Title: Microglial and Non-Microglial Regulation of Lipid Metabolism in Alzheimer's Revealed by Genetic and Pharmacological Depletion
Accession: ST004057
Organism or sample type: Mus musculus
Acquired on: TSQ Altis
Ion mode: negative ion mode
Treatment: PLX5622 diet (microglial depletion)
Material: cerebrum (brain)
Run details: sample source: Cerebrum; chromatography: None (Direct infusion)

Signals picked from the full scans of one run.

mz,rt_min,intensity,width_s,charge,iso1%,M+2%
636.4,0.60,2.1e4,22,-,-,-
963.9,0.60,2.1e4,6,-,-,-
775.6,0.62,6.2e5,5,-,-,-
778.6,0.62,5.9e5,14,1,36,-
777.6,0.62,1.6e5,14,-,-,-
735.5,0.62,4.0e4,22,-,-,-
733.6,0.62,3.6e4,18,-,-,-
913.8,0.62,3.3e4,6,-,-,-
948.5,0.62,2.9e4,8,-,-,-
647.7,0.62,2.7e4,9,-,-,-
820.0,0.62,2.7e4,7,-,-,-
958.2,0.62,2.2e4,6,-,-,-
935.9,0.62,1.7e4,10,-,-,-
763.6,0.63,2.7e5,13,-,-,-
742.6,0.63,1.7e5,6,1,48,-
765.6,0.63,1.1e5,13,-,-,-
784.6,0.63,9.9e4,10,-,-,-
756.6,0.63,9.1e4,10,-,-,-
783.6,0.63,6.7e4,5,-,-,-
705.5,0.63,5.7e4,3,-,-,-
970.6,0.63,3.5e4,6,1,67,-
897.8,0.63,3.4e4,5,-,-,-
919.6,0.63,3.3e4,14,-,-,-
942.3,0.63,2.6e4,8,-,-,-
713.3,0.63,2.5e4,6,-,-,-
980.1,0.63,2.0e4,10,-,-,-
895.5,0.63,1.7e4,6,-,-,-
773.6,0.64,2.1e5,14,-,-,-
768.6,0.64,1.4e5,10,-,-,-
755.6,0.64,9.6e4,13,-,-,-
781.7,0.64,6.1e4,16,-,-,-
741.5,0.64,4.5e4,15,-,-,-
977.3,0.64,4.1e4,9,-,-,-
641.9,0.64,2.0e4,6,-,-,-
662.2,0.64,1.9e4,6,-,-,-
829.7,0.66,4.6e4,4,-,-,-
870.6,0.66,4.3e4,15,-,-,-
619.9,0.66,2.9e4,6,-,-,-
618.9,0.66,2.8e4,7,-,-,-
633.5,0.66,2.5e4,7,-,-,-
